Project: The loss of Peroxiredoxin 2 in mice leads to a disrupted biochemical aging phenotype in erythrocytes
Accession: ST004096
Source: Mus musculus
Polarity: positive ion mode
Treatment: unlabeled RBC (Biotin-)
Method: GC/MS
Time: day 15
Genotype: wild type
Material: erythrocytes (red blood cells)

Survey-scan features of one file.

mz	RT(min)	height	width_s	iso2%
209.1	5.03	9.2e4	7	-
96.2	5.03	6.7e4	1	-
355.1	5.03	2.4e5	2	-
356.2	5.03	1.2e5	1	-
193.1	5.03	8.1e4	3	-
357.1	5.03	6.1e4	1	-
146.3	5.04	1.2e5	5	-
133.3	5.04	6.8e4	2	-
144.2	5.04	6.5e4	1	-
55.1	5.07	6.0e4	2	-
221.1	5.07	6.0e4	2	-
281.0	5.07	1.2e5	3	-
157.7	5.08	1.9e5	2	-
186.2	5.08	1.2e5	1	-
100.1	5.08	8.7e4	1	-
145.9	5.08	6.5e4	2	-
117.2	5.08	6.4e4	1	-
95.9	5.08	7.1e4	3	-
156.7	5.08	6.9e4	1	-
86.1	5.09	2.5e5	2	-
189.2	5.10	7.2e4	2	-
146.1	5.10	1.5e5	2	-
231.2	5.10	1.3e5	1	-
216.1	5.10	1.3e5	1	-
59.1	5.10	1.2e5	3	-
133.0	5.10	1.2e5	2	26
58.1	5.10	1.1e5	2	-
149.2	5.10	9.1e4	3	-
131.1	5.10	8.5e4	4	-
130.8	5.11	9.6e4	3	-
70.1	5.11	7.4e4	2	-
267.0	5.12	1.3e5	2	-
355.2	5.12	1.1e5	1	-
170.1	5.12	6.4e4	2	-
204.3	5.13	1.3e5	1	-
193.2	5.13	1.2e5	2	-
190.3	5.13	7.2e4	3	-
56.1	5.13	9.6e4	2	-
120.1	5.13	9.4e4	5	-
96.2	5.14	7.8e4	1	-
71.1	5.14	5.7e4	5	-
86.2	5.16	6.2e4	1	-
209.2	5.17	9.2e4	3	-
170.1	5.20	5.7e4	3	-
115.2	5.20	6.0e4	2	-
96.0	5.21	1.1e5	1	-
192.1	5.22	2.7e5	2	-
242.2	5.22	1.7e5	1	-
193.1	5.22	9.3e4	3	-
219.1	5.22	7.1e4	1	-
131.2	5.22	6.4e4	2	-
243.1	5.22	5.9e4	1	-
100.1	5.22	1.5e5	1	-
58.2	5.22	7.8e4	1	-
187.8	5.23	1.0e5	2	-
133.2	5.23	8.9e4	1	-
189.3	5.24	7.9e4	2	-
209.1	5.24	8.5e4	2	-
145.9	5.24	6.9e4	2	-
117.1	5.25	2.0e5	1	-
130.0	5.25	7.6e4	1	-
267.2	5.25	6.9e4	2	-
78.1	5.26	6.6e4	3	-
55.0	5.27	6.9e4	1	-
281.3	5.28	8.0e4	2	-
179.2	5.28	6.0e4	1	-
96.2	5.29	6.9e4	3	-
192.9	5.30	6.1e4	1	-
131.2	5.30	6.2e4	2	-
281.1	5.31	2.7e5	2	22
206.3	5.31	8.6e4	4	-
66.1	5.31	1.1e5	1	-
120.0	5.31	8.4e4	5	-
100.0	5.31	6.4e4	2	-
189.2	5.31	6.0e4	2	-
149.2	5.32	2.8e5	1	-
188.2	5.32	2.2e5	2	-
216.1	5.32	1.4e5	1	-
89.7	5.32	1.4e5	2	-
119.2	5.32	1.0e5	1	-
103.1	5.32	1.0e5	1	-
70.0	5.32	9.0e4	5	-
106.1	5.32	8.5e4	1	-
132.1	5.32	6.1e4	1	-
78.0	5.32	2.7e5	1	-
57.1	5.32	1.8e5	1	-
133.1	5.32	1.7e5	2	-
76.0	5.32	1.5e5	1	-
59.1	5.32	1.5e5	1	-
51.2	5.32	1.4e5	1	-
146.0	5.32	1.4e5	1	-
114.1	5.32	1.2e5	1	-
115.0	5.32	8.6e4	1	-
58.0	5.32	6.3e4	1	-
56.1	5.32	6.2e4	3	-
79.1	5.32	1.2e5	1	-
85.9	5.32	9.2e4	4	-
84.1	5.33	9.2e4	2	-
104.1	5.33	6.3e4	2	-
145.5	5.33	6.1e4	3	-
191.5	5.34	7.6e4	2	-
283.1	5.36	6.9e4	3	-
144.5	5.36	8.4e4	2	-
86.1	5.37	7.3e4	6	-
145.4	5.37	6.5e4	2	-
188.4	5.37	2.1e5	1	-
188.0	5.38	1.9e5	1	-
146.2	5.38	1.2e5	2	-
193.1	5.38	9.2e4	1	-
211.2	5.39	7.2e4	1	-
163.1	5.39	7.9e4	1	-
68.8	5.40	1.0e5	1	-
188.4	5.41	7.0e4	2	-
171.1	5.41	2.3e5	2	-
133.1	5.41	1.5e5	2	-
149.1	5.41	1.4e5	2	-
193.0	5.41	1.4e5	2	-
145.7	5.41	1.4e5	2	-
276.3	5.41	1.0e5	1	-
129.8	5.41	1.0e5	1	-
115.2	5.41	7.2e4	1	-
190.2	5.41	7.1e4	2	-
116.1	5.41	6.3e4	2	-
247.2	5.41	6.2e4	2	-
245.1	5.42	2.6e5	1	-
223.2	5.42	2.4e5	1	-
232.1	5.42	2.1e5	1	22
252.2	5.42	1.6e5	1	-
131.2	5.42	1.6e5	1	-
226.1	5.42	1.5e5	1	-
205.1	5.42	1.5e5	2	-
209.1	5.42	1.4e5	2	-
59.1	5.42	1.4e5	2	-
220.0	5.42	1.4e5	1	-
189.1	5.42	1.2e5	1	-
204.1	5.42	1.2e5	2	-
144.1	5.42	1.2e5	1	-
246.2	5.42	1.1e5	1	-
206.1	5.42	1.1e5	2	-
168.1	5.42	9.9e4	1	-
219.0	5.42	9.8e4	1	-
173.1	5.42	9.4e4	1	-
78.1	5.42	9.4e4	1	-
224.2	5.42	8.3e4	2	-
145.2	5.42	8.2e4	1	-
155.1	5.42	8.1e4	1	-
277.3	5.42	7.8e4	1	-
191.2	5.42	1.8e5	2	-
130.2	5.42	1.7e5	1	-
100.1	5.42	1.2e5	2	-
159.1	5.42	9.1e4	1	-
117.2	5.42	8.8e4	1	-
158.2	5.42	8.0e4	1	-
174.2	5.42	7.7e4	1	-
340.3	5.42	7.4e4	1	-
101.1	5.42	6.3e4	2	-
262.0	5.42	6.2e4	1	-
133.9	5.43	6.7e4	1	-
96.5	5.44	6.0e4	1	-
54.2	5.44	8.5e4	2	-
98.1	5.45	1.8e5	2	-
55.2	5.45	1.6e5	2	-
125.1	5.45	1.5e5	1	-
95.9	5.45	9.4e4	3	-
68.1	5.45	7.2e4	3	-
186.2	5.45	6.6e4	2	-
112.5	5.45	6.1e4	2	-
82.2	5.45	9.4e4	1	-
57.2	5.45	7.9e4	4	-
83.4	5.45	7.0e4	1	-
51.1	5.45	6.4e4	1	-
54.0	5.45	5.9e4	2	-
58.1	5.46	1.3e5	2	-
124.9	5.46	1.0e5	2	-
112.1	5.46	1.0e5	2	-
69.1	5.46	1.3e5	4	-
221.3	5.47	5.8e4	2	-
211.1	5.49	9.2e4	1	-
131.1	5.49	6.8e4	3	-
55.0	5.49	6.0e4	1	-
282.2	5.51	6.9e4	2	-
148.0	5.52	1.2e5	2	-
144.1	5.52	5.9e4	2	-
143.2	5.52	5.8e4	2	-
101.9	5.53	1.0e5	2	-
176.1	5.53	8.1e4	2	-
102.3	5.53	1.0e5	1	-
392.1	5.54	1.5e5	2	17
193.0	5.55	9.3e4	2	-
146.3	5.56	1.1e5	2	-
209.4	5.56	6.8e4	3	-
224.1	5.56	2.4e5	1	-
204.8	5.56	2.3e5	2	-
100.0	5.56	2.2e5	1	-
191.1	5.56	2.0e5	2	-
209.1	5.56	2.0e5	2	-
206.2	5.56	1.9e5	1	-
205.2	5.56	1.9e5	1	-
220.0	5.56	1.8e5	1	-
249.1	5.56	1.8e5	1	-
208.1	5.56	1.6e5	6	-
59.1	5.56	1.3e5	2	-
336.2	5.56	1.3e5	1	-
168.1	5.56	1.3e5	1	-
189.2	5.56	1.2e5	1	-
174.2	5.56	9.0e4	1	-
216.1	5.56	8.9e4	1	-
252.2	5.56	8.6e4	1	-
250.3	5.56	8.1e4	1	-
219.1	5.56	7.5e4	2	-
119.4	5.56	6.8e4	1	-
218.3	5.56	6.3e4	1	-
232.1	5.56	5.8e4	2	-
188.2	5.56	2.5e5	2	-
220.5	5.56	1.7e5	3	-
148.1	5.56	1.7e5	3	-
133.1	5.56	1.4e5	1	9
149.2	5.56	1.2e5	1	-
190.2	5.56	1.0e5	1	-
171.9	5.56	7.5e4	1	-
71.2	5.56	6.9e4	2	-
151.2	5.56	6.6e4	1	-
131.1	5.57	1.1e5	2	-
205.9	5.59	8.8e4	2	-
78.0	5.60	7.9e4	4	-
145.0	5.60	5.7e4	3	-
198.1	5.62	1.8e5	2	-
176.2	5.63	1.1e5	1	-
131.1	5.63	2.4e5	1	-
243.1	5.63	2.1e5	1	10
76.1	5.63	1.4e5	4	-
173.1	5.63	1.1e5	1	-
58.1	5.63	1.1e5	1	-
168.0	5.63	1.1e5	1	-
71.0	5.63	1.1e5	1	-
242.1	5.63	1.0e5	1	-
104.1	5.63	9.9e4	1	-
158.1	5.63	9.8e4	1	-
222.3	5.63	8.0e4	1	-
224.1	5.63	7.9e4	1	-
316.2	5.63	7.7e4	2	-
228.1	5.63	6.7e4	1	-
179.2	5.63	6.3e4	1	-
195.0	5.63	6.0e4	1	-
189.1	5.63	5.9e4	2	-
153.0	5.63	5.8e4	1	-
100.1	5.63	2.7e5	1	-
221.1	5.63	2.5e5	1	-
133.0	5.63	2.0e5	1	-
266.0	5.63	1.7e5	2	-
177.2	5.63	1.7e5	1	-
152.1	5.63	1.5e5	1	-
188.2	5.63	1.4e5	2	-
145.3	5.63	1.3e5	2	-
59.1	5.63	1.2e5	2	-
117.1	5.63	1.2e5	1	-
132.2	5.63	9.1e4	1	-
69.9	5.63	7.7e4	1	-
190.3	5.63	7.6e4	1	-
223.2	5.63	7.4e4	1	-
130.1	5.63	7.3e4	1	-
98.6	5.63	6.9e4	2	-
57.2	5.63	6.8e4	2	-
119.1	5.63	6.5e4	2	-
263.3	5.63	6.3e4	2	-
115.1	5.63	6.1e4	2	-
134.1	5.63	6.1e4	1	-
178.1	5.63	5.8e4	1	-
145.9	5.64	1.3e5	2	-
280.7	5.64	7.5e4	2	-
149.8	5.64	5.9e4	2	-
205.8	5.64	5.8e4	1	-
281.2	5.64	2.3e5	2	-
283.2	5.64	9.5e4	1	-
282.1	5.64	9.2e4	1	-
133.6	5.64	6.6e4	2	-
120.1	5.65	7.5e4	1	-
96.1	5.66	9.6e4	4	-
282.2	5.67	6.0e4	1	-
392.0	5.69	8.4e4	2	-
56.1	5.70	8.6e4	1	-
99.2	5.70	7.4e4	1	-
205.2	5.70	7.2e4	2	-
190.4	5.70	5.8e4	2	-
86.2	5.71	1.0e5	2	-
66.1	5.71	7.6e4	1	-
144.1	5.72	1.5e5	1	-
193.1	5.72	7.0e4	3	-
206.4	5.73	1.4e5	2	-
143.0	5.73	7.0e4	1	-
130.3	5.74	2.1e5	2	-
174.1	5.74	9.6e4	1	-
71.6	5.74	6.5e4	1	-
202.2	5.75	1.5e5	1	-
129.7	5.75	7.5e4	1	-
66.1	5.76	7.3e4	2	-
100.1	5.77	6.3e4	3	-
145.6	5.78	7.7e4	3	-
189.3	5.79	7.7e4	1	-
283.2	5.79	6.8e4	1	-
255.2	5.79	6.6e4	2	-
281.1	5.79	1.4e5	4	-
133.1	5.79	1.1e5	2	-
210.2	5.79	6.9e4	2	-
66.0	5.80	7.3e4	2	-
146.3	5.80	9.2e4	1	-
206.4	5.81	1.4e5	4	-
72.0	5.81	1.5e5	2	-
253.2	5.81	9.5e4	1	-
130.9	5.81	6.5e4	5	-
173.1	5.81	6.5e4	1	-
120.0	5.82	6.6e4	3	-
193.1	5.82	6.1e4	3	-
56.1	5.82	6.0e4	3	-
191.1	5.83	1.2e5	2	-
280.9	5.85	1.1e5	2	-
146.2	5.85	9.6e4	1	-
221.0	5.85	7.6e4	2	-
188.2	5.85	1.2e5	1	-
96.0	5.87	9.8e4	1	-
205.9	5.87	5.8e4	6	-
132.8	5.91	6.2e4	2	-
206.5	5.92	1.1e5	3	-
120.0	5.93	8.0e4	1	-
212.3	5.93	5.9e4	1	-
193.1	5.93	6.2e4	3	-
72.3	5.95	1.4e5	2	-
149.1	5.95	7.9e4	2	-
59.2	5.97	7.3e4	1	-
72.1	5.99	2.2e5	2	-
149.1	5.99	1.1e5	2	-
145.3	5.99	9.7e4	2	-
78.2	5.99	6.9e4	3	-
170.1	5.99	6.8e4	2	-
114.8	5.99	6.2e4	1	-
132.2	5.99	6.1e4	3	-
188.2	5.99	1.4e5	1	-
100.2	5.99	9.2e4	1	-
56.1	5.99	8.0e4	1	-
70.0	5.99	7.6e4	2	-
145.0	5.99	7.0e4	3	-
171.0	6.00	2.0e5	2	-
190.1	6.00	1.7e5	1	-
99.9	6.00	1.5e5	2	-
59.1	6.00	1.1e5	2	-
99.1	6.00	1.0e5	1	-
133.0	6.00	1.0e5	1	-
172.1	6.00	9.9e4	1	-
58.1	6.00	8.5e4	4	-
52.2	6.00	5.9e4	1	-
74.1	6.00	2.3e5	2	-
171.2	6.00	2.3e5	2	-
146.2	6.00	2.0e5	2	-
191.1	6.00	1.6e5	2	-
130.1	6.00	1.4e5	1	-
131.1	6.00	9.1e4	3	-
86.9	6.00	7.5e4	2	-
173.2	6.00	6.3e4	1	-
66.1	6.00	1.4e5	2	-
281.1	6.01	1.4e5	4	17
133.2	6.01	8.3e4	1	-
193.1	6.02	9.6e4	4	-
120.0	6.03	6.9e4	2	-
192.1	6.03	2.5e5	2	-
76.1	6.03	9.9e4	5	-
163.1	6.03	9.0e4	2	-
52.1	6.03	6.2e4	2	-
123.1	6.04	7.4e4	1	-
135.1	6.04	9.6e4	1	-
96.0	6.04	7.4e4	2	-
179.2	6.04	7.0e4	1	-
68.5	6.04	6.6e4	2	-
191.1	6.05	1.6e5	2	-
193.2	6.07	6.3e4	4	-
188.3	6.07	1.0e5	2	-
76.0	6.09	9.4e4	3	-
205.7	6.09	6.5e4	2	-
96.2	6.10	6.2e4	2	-
206.3	6.10	9.7e4	2	-
188.0	6.10	8.8e4	3	-
143.1	6.13	8.2e4	2	-
169.2	6.13	7.5e4	1	-
128.2	6.14	1.8e5	1	-
115.2	6.14	1.4e5	3	-
114.3	6.14	1.1e5	2	-
145.6	6.14	6.2e4	3	-
115.0	6.14	1.7e5	2	-
129.1	6.14	6.8e4	1	-
206.2	6.15	8.0e4	2	-
196.2	6.15	7.9e4	1	-
201.3	6.15	7.6e4	1	-
65.9	6.15	6.5e4	2	-
174.1	6.16	1.1e5	1	-
144.0	6.17	6.3e4	3	-
171.2	6.17	7.4e4	3	-
252.3	6.18	8.2e4	2	-
112.2	6.18	6.3e4	3	-
276.3	6.18	6.2e4	1	-
127.1	6.18	5.8e4	2	-
310.3	6.19	2.7e5	2	-
